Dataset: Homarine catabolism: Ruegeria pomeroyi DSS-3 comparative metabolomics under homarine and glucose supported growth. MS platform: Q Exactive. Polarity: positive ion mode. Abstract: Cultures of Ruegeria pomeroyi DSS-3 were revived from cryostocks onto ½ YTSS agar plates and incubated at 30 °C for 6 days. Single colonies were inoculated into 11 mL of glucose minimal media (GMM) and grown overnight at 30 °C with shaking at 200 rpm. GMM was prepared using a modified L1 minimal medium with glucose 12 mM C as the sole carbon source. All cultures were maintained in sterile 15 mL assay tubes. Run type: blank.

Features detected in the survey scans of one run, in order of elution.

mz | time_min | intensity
117.0662 | 6.85 | 1.7e5
75.0560 | 6.85 | 1.7e5
89.0715 | 6.85 | 1.5e5
137.0823 | 6.85 | 1.4e5
124.0871 | 6.85 | 1.3e5
84.0563 | 6.85 | 1.2e5
126.0664 | 6.85 | 1.1e5
103.0870 | 6.85 | 1.1e5
128.0820 | 6.85 | 1.1e5
113.0713 | 6.85 | 1.1e5
122.0715 | 6.85 | 1.0e5
145.0972 | 6.85 | 8.8e4
156.0769 | 6.85 | 8.0e4
88.0511 | 6.85 | 7.7e4
100.0510 | 6.85 | 7.6e4
169.1084 | 6.85 | 7.5e4
115.0869 | 6.85 | 7.5e4
130.0613 | 6.85 | 7.3e4
144.0768 | 6.85 | 7.1e4
99.0670 | 6.85 | 6.4e4
87.0923 | 6.85 | 6.0e4
152.0820 | 6.85 | 4.9e4
126.1028 | 6.85 | 4.6e4
103.0507 | 6.85 | 4.5e4
69.0455 | 6.85 | 4.4e4
89.0351 | 6.85 | 4.4e4
168.1132 | 6.85 | 3.9e4
171.0880 | 6.85 | 3.6e4
157.0972 | 6.85 | 3.2e4
132.0769 | 6.85 | 3.0e4
141.0659 | 6.85 | 3.0e4
100.0874 | 6.85 | 2.7e4
108.0563 | 6.85 | 2.7e4
129.1025 | 6.85 | 2.4e4
105.0680 | 6.85 | 2.3e4
120.0559 | 6.85 | 1.7e4
250.1780 | 6.87 | 3.7e4
346.1582 | 6.87 | 2.5e4
172.1696 | 6.90 | 1.2e5
113.0325 | 6.90 | 9.2e4
191.0095 | 6.91 | 8.3e4
227.0943 | 6.91 | 4.7e4
60.0582 | 6.93 | 8.9e4
105.0428 | 6.93 | 3.8e4
148.0967 | 6.93 | 1.8e4
242.0650 | 6.95 | 6.1e4
179.1260 | 6.95 | 1.9e4
150.0915 | 6.95 | 1.6e4
102.0343 | 6.96 | 1.9e4
174.1853 | 6.96 | 1.8e4
204.1092 | 6.98 | 1.2e5
312.0817 | 6.98 | 1.1e5
202.0936 | 6.98 | 9.4e4
172.0969 | 6.98 | 2.6e4
140.9591 | 6.98 | 2.5e4
214.1437 | 6.98 | 2.0e4
274.1258 | 6.99 | 1.8e5
204.0438 | 6.99 | 4.0e4
188.0318 | 6.99 | 2.0e4
297.1118 | 7.01 | 9.0e4
186.0987 | 7.01 | 6.8e4
157.0833 | 7.01 | 3.4e4
164.1364 | 7.01 | 2.6e4
142.1227 | 7.01 | 2.5e4
154.0444 | 7.01 | 2.2e4
108.0576 | 7.01 | 1.7e4
139.0727 | 7.03 | 3.5e4
399.1824 | 7.03 | 2.0e4
112.0509 | 7.04 | 7.7e4
133.0636 | 7.04 | 2.8e4
268.1128 | 7.06 | 8.9e4
84.0581 | 7.06 | 2.7e4
233.9148 | 7.06 | 2.5e4
142.0863 | 7.06 | 2.2e4
95.0497 | 7.06 | 1.7e4
158.1176 | 7.07 | 2.0e4
199.1693 | 7.07 | 2.0e4
162.1115 | 7.07 | 1.8e4
226.7857 | 7.07 | 1.7e4
112.0509 | 7.09 | 6.2e4
285.0918 | 7.09 | 4.0e4
153.0739 | 7.09 | 4.0e4
162.0762 | 7.09 | 3.3e4
180.1067 | 7.09 | 2.2e4
235.9131 | 7.09 | 2.1e4
110.0604 | 7.09 | 2.1e4
170.1004 | 7.09 | 1.8e4
141.1387 | 7.09 | 1.8e4
154.0863 | 7.10 | 2.6e4
212.0329 | 7.10 | 2.5e4
180.1022 | 7.10 | 1.7e4
197.0777 | 7.12 | 8.3e4
182.1903 | 7.12 | 1.9e4
147.9837 | 7.12 | 1.9e4
215.1252 | 7.13 | 2.9e4
152.0706 | 7.13 | 1.9e4
225.2074 | 7.15 | 1.2e5
120.0779 | 7.15 | 3.8e4
279.1590 | 7.15 | 3.4e4
171.1380 | 7.15 | 3.1e4
246.1313 | 7.15 | 2.7e4
217.1071 | 7.15 | 2.0e4
95.0190 | 7.15 | 1.9e4
237.1070 | 7.17 | 7.9e4
369.1719 | 7.17 | 7.6e4
76.0763 | 7.17 | 4.1e4
109.1015 | 7.17 | 3.6e4
222.1125 | 7.17 | 2.6e4
275.1035 | 7.17 | 2.4e4
185.1286 | 7.17 | 2.3e4
199.1806 | 7.17 | 2.0e4
208.0443 | 7.17 | 2.0e4
232.1517 | 7.18 | 5.6e4
175.0957 | 7.18 | 4.2e4
299.1186 | 7.18 | 2.2e4
270.1480 | 7.18 | 1.7e4
190.0936 | 7.20 | 9.0e4
71.0611 | 7.20 | 4.0e4
286.1258 | 7.20 | 3.7e4
182.0480 | 7.20 | 2.2e4
168.1231 | 7.20 | 2.2e4
108.0579 | 7.20 | 2.0e4
115.1233 | 7.20 | 2.0e4
152.1008 | 7.21 | 9.7e4
128.0820 | 7.21 | 3.8e4
301.1366 | 7.21 | 2.5e4
330.2638 | 7.21 | 2.1e4
356.8802 | 7.21 | 2.1e4
144.0767 | 7.21 | 1.8e4
110.0716 | 7.23 | 1.3e5
137.0821 | 7.23 | 1.1e5
140.0819 | 7.23 | 1.0e5
142.0801 | 7.23 | 6.5e4
169.1084 | 7.23 | 5.7e4
117.0661 | 7.23 | 4.4e4
136.0870 | 7.23 | 4.3e4
115.0870 | 7.23 | 2.8e4
474.8937 | 7.23 | 2.3e4
210.0596 | 7.24 | 5.8e4
228.0493 | 7.24 | 5.3e4
104.1074 | 7.24 | 2.9e4
78.9563 | 7.24 | 2.5e4
65.1098 | 7.24 | 2.1e4
142.1170 | 7.24 | 2.1e4
165.1388 | 7.24 | 1.9e4
138.0274 | 7.24 | 1.9e4
257.1499 | 7.24 | 1.6e4
563.2325 | 7.24 | 1.6e4
118.0518 | 7.26 | 1.1e5
155.0540 | 7.26 | 3.8e4
211.1695 | 7.26 | 2.3e4
330.1633 | 7.27 | 1.8e5
62.9825 | 7.27 | 6.1e4
97.0845 | 7.27 | 5.5e4
94.0456 | 7.27 | 4.4e4
198.1292 | 7.27 | 3.6e4
166.0831 | 7.27 | 3.3e4
262.1252 | 7.27 | 2.8e4
400.2440 | 7.27 | 2.6e4
383.1509 | 7.27 | 2.4e4
168.2509 | 7.27 | 2.0e4
95.0245 | 7.29 | 1.9e5
326.1183 | 7.29 | 1.6e5
284.1077 | 7.29 | 6.8e4
158.0812 | 7.29 | 2.9e4
195.0880 | 7.29 | 2.4e4
112.0508 | 7.30 | 1.3e5
162.0088 | 7.30 | 5.5e4
119.0717 | 7.30 | 4.9e4
144.9275 | 7.30 | 4.8e4
186.0680 | 7.30 | 2.3e4
86.1298 | 7.32 | 1.6e5
128.9536 | 7.32 | 1.4e5
60.0582 | 7.32 | 1.4e5
104.0459 | 7.32 | 1.0e5
126.1590 | 7.32 | 8.4e4
176.1394 | 7.32 | 6.8e4
143.1854 | 7.32 | 4.1e4
392.2874 | 7.32 | 3.5e4
85.3372 | 7.32 | 3.3e4
166.0498 | 7.32 | 3.3e4
128.0762 | 7.32 | 3.1e4
265.1365 | 7.33 | 5.3e4
85.1181 | 7.33 | 4.3e4
384.0643 | 7.33 | 3.9e4
84.9290 | 7.33 | 3.3e4
314.1005 | 7.33 | 3.0e4
187.1442 | 7.33 | 2.5e4
164.0070 | 7.33 | 2.4e4
239.0866 | 7.33 | 2.0e4
172.9767 | 7.35 | 9.8e4
85.1474 | 7.35 | 4.8e4
256.1017 | 7.35 | 4.5e4
210.2217 | 7.35 | 4.4e4
202.2113 | 7.35 | 3.4e4
228.2323 | 7.35 | 2.9e4
266.0978 | 7.35 | 2.7e4
367.0939 | 7.35 | 2.7e4
119.0840 | 7.35 | 2.3e4
218.9366 | 7.37 | 3.4e4
409.1476 | 7.37 | 3.2e4
213.0935 | 7.37 | 2.7e4
112.0509 | 7.38 | 1.8e5
175.1017 | 7.38 | 1.8e5
133.0633 | 7.38 | 3.0e4
182.0481 | 7.38 | 2.9e4
172.0967 | 7.38 | 2.8e4
166.0864 | 7.40 | 3.0e4
151.0964 | 7.40 | 2.7e4
288.2894 | 7.40 | 2.4e4
107.0721 | 7.41 | 1.2e5
116.0456 | 7.41 | 1.0e5
214.0337 | 7.41 | 8.3e4
99.0383 | 7.41 | 6.1e4
235.0805 | 7.41 | 5.4e4
84.0643 | 7.43 | 1.3e5
341.1292 | 7.43 | 8.0e4
155.0043 | 7.43 | 5.9e4
91.0548 | 7.43 | 3.9e4
161.0123 | 7.43 | 3.3e4
95.0860 | 7.43 | 2.9e4
143.0422 | 7.43 | 1.7e4
232.0923 | 7.44 | 8.8e4
99.0252 | 7.44 | 7.3e4
158.0751 | 7.44 | 7.1e4
164.0568 | 7.44 | 2.9e4
233.9146 | 7.44 | 2.6e4
85.0767 | 7.46 | 1.0e5
204.1091 | 7.46 | 7.5e4
180.0569 | 7.46 | 6.9e4
119.9918 | 7.46 | 5.2e4
156.0767 | 7.46 | 4.5e4
445.1649 | 7.47 | 4.0e4
179.1625 | 7.47 | 3.1e4
193.1338 | 7.47 | 3.1e4
106.0867 | 7.49 | 1.8e5
424.1774 | 7.49 | 6.8e4
202.1803 | 7.49 | 4.8e4
154.0770 | 7.49 | 3.9e4
158.1541 | 7.49 | 3.1e4
229.1991 | 7.49 | 2.9e4
159.0766 | 7.49 | 2.1e4
141.0005 | 7.50 | 7.4e4
145.9856 | 7.50 | 5.3e4
190.0500 | 7.50 | 4.9e4
231.0546 | 7.50 | 4.6e4
175.0713 | 7.50 | 4.5e4
274.1097 | 7.50 | 3.1e4
197.0412 | 7.52 | 7.9e4
242.0651 | 7.52 | 7.0e4
86.0970 | 7.52 | 6.2e4
102.0554 | 7.52 | 5.6e4
339.2641 | 7.52 | 4.7e4
150.0583 | 7.52 | 4.3e4
186.0986 | 7.52 | 4.2e4
61.0485 | 7.52 | 4.1e4
193.0948 | 7.52 | 4.1e4
402.1954 | 7.52 | 4.0e4
216.0667 | 7.52 | 4.0e4
64.0302 | 7.52 | 3.9e4
164.1362 | 7.52 | 2.5e4
112.0509 | 7.54 | 1.3e5
242.0860 | 7.54 | 7.4e4
192.0957 | 7.54 | 7.4e4
130.0864 | 7.54 | 4.2e4
399.1459 | 7.54 | 3.9e4
138.0914 | 7.55 | 9.8e4
106.0530 | 7.55 | 6.4e4
109.0764 | 7.55 | 4.1e4
60.0674 | 7.55 | 3.1e4
76.0764 | 7.55 | 2.9e4
143.1542 | 7.55 | 2.9e4
111.0668 | 7.55 | 2.0e4
125.1064 | 7.57 | 6.3e4
60.0816 | 7.57 | 5.8e4
232.1193 | 7.57 | 3.5e4
194.1177 | 7.60 | 1.3e5
90.0457 | 7.60 | 6.1e4
278.9033 | 7.60 | 5.5e4
181.6460 | 7.60 | 4.3e4
163.0754 | 7.60 | 4.1e4
90.0555 | 7.60 | 3.9e4
147.0805 | 7.60 | 3.0e4
147.9836 | 7.60 | 2.4e4
81.0454 | 7.62 | 1.3e5
147.0917 | 7.62 | 1.3e5
522.2062 | 7.62 | 1.0e5
165.9881 | 7.62 | 1.0e5
228.0834 | 7.62 | 6.0e4
119.0687 | 7.62 | 5.5e4
115.9479 | 7.62 | 5.1e4
180.3802 | 7.62 | 5.0e4
409.1663 | 7.62 | 5.0e4
215.0752 | 7.62 | 4.9e4
113.0461 | 7.62 | 3.7e4
440.1724 | 7.62 | 3.6e4
84.0585 | 7.62 | 2.6e4
100.0762 | 7.63 | 1.9e5
64.0165 | 7.63 | 1.8e5
119.9916 | 7.63 | 1.2e5
239.0646 | 7.63 | 1.2e5
327.1136 | 7.63 | 8.6e4
354.1608 | 7.63 | 5.5e4
413.1614 | 7.63 | 5.0e4
236.0728 | 7.63 | 4.7e4
150.9644 | 7.63 | 3.9e4
537.1658 | 7.63 | 3.3e4
413.6539 | 7.65 | 1.1e5
136.0619 | 7.65 | 6.9e4
97.0844 | 7.65 | 3.9e4
368.1402 | 7.66 | 1.8e5
113.1077 | 7.66 | 1.6e5
257.0969 | 7.66 | 9.3e4
100.9372 | 7.66 | 5.5e4
208.1698 | 7.66 | 3.9e4
373.1691 | 7.66 | 3.9e4
228.0701 | 7.68 | 1.7e5
136.0216 | 7.68 | 3.4e4
136.9943 | 7.69 | 4.4e4
299.2213 | 7.69 | 3.7e4
187.1442 | 7.69 | 3.5e4
112.0622 | 7.69 | 3.4e4
123.9004 | 7.69 | 3.2e4
383.1510 | 7.71 | 1.7e5
327.0925 | 7.71 | 8.9e4
166.0499 | 7.71 | 3.4e4
152.0473 | 7.72 | 8.9e4
151.1311 | 7.72 | 4.5e4
226.7819 | 7.72 | 4.4e4
130.0613 | 7.74 | 4.0e4
67.0424 | 7.74 | 3.7e4
210.2215 | 7.75 | 3.8e4
120.0907 | 7.75 | 3.4e4
63.0808 | 7.75 | 2.8e4
126.1046 | 7.77 | 1.8e5
62.0730 | 7.77 | 1.1e5
120.1021 | 7.77 | 9.7e4
137.0457 | 7.77 | 8.5e4
500.2244 | 7.77 | 5.8e4
229.1992 | 7.77 | 5.1e4
66.0346 | 7.77 | 4.5e4
150.0268 | 7.77 | 3.9e4
226.1588 | 7.77 | 3.3e4
126.0664 | 7.79 | 1.5e5
125.0823 | 7.79 | 1.2e5
138.0663 | 7.79 | 1.0e5
111.0556 | 7.79 | 9.5e4
125.0711 | 7.79 | 8.4e4
145.0972 | 7.79 | 6.9e4
111.0920 | 7.79 | 6.7e4
129.0661 | 7.79 | 6.2e4
117.0662 | 7.79 | 5.7e4
84.0564 | 7.79 | 5.4e4
492.3236 | 7.79 | 4.9e4
127.0867 | 7.79 | 4.0e4
172.1161 | 7.82 | 1.6e5
125.1096 | 7.82 | 6.6e4
125.1070 | 7.83 | 9.7e4
366.1418 | 7.83 | 5.6e4
180.0445 | 7.83 | 5.3e4
274.2740 | 7.83 | 5.0e4
194.1249 | 7.83 | 4.7e4
305.1316 | 7.83 | 4.2e4
120.1281 | 7.83 | 3.1e4
329.2798 | 7.85 | 4.7e4
124.1259 | 7.85 | 4.2e4
191.1251 | 7.86 | 1.7e5
173.0261 | 7.86 | 5.9e4
139.1230 | 7.86 | 5.5e4
271.1450 | 7.86 | 4.2e4
63.0447 | 7.86 | 3.1e4
139.0803 | 7.88 | 8.1e4
130.0865 | 7.88 | 4.4e4
91.0638 | 7.88 | 3.8e4
288.1145 | 7.88 | 3.4e4
309.1391 | 7.88 | 3.0e4
346.1582 | 7.89 | 1.2e5
105.0449 | 7.89 | 5.2e4
210.2217 | 7.89 | 3.2e4
344.1599 | 7.91 | 7.4e4
206.1613 | 7.91 | 5.9e4
119.1199 | 7.91 | 4.0e4
62.0374 | 7.92 | 8.7e4
536.1652 | 7.92 | 5.3e4
82.0532 | 7.92 | 4.7e4
389.0267 | 7.92 | 3.5e4
139.0503 | 7.94 | 1.8e5
188.0706 | 7.94 | 2.8e4
256.9618 | 7.94 | 2.7e4
391.0244 | 7.94 | 2.6e4
132.6742 | 7.94 | 2.5e4
287.1574 | 7.94 | 2.3e4
121.0400 | 7.94 | 1.8e4
93.0452 | 7.96 | 4.7e4
269.0879 | 7.96 | 4.5e4
211.0495 | 7.96 | 2.6e4
358.1585 | 7.96 | 2.5e4
369.0299 | 7.96 | 2.4e4
127.0868 | 7.97 | 3.0e4
193.1336 | 7.97 | 2.8e4
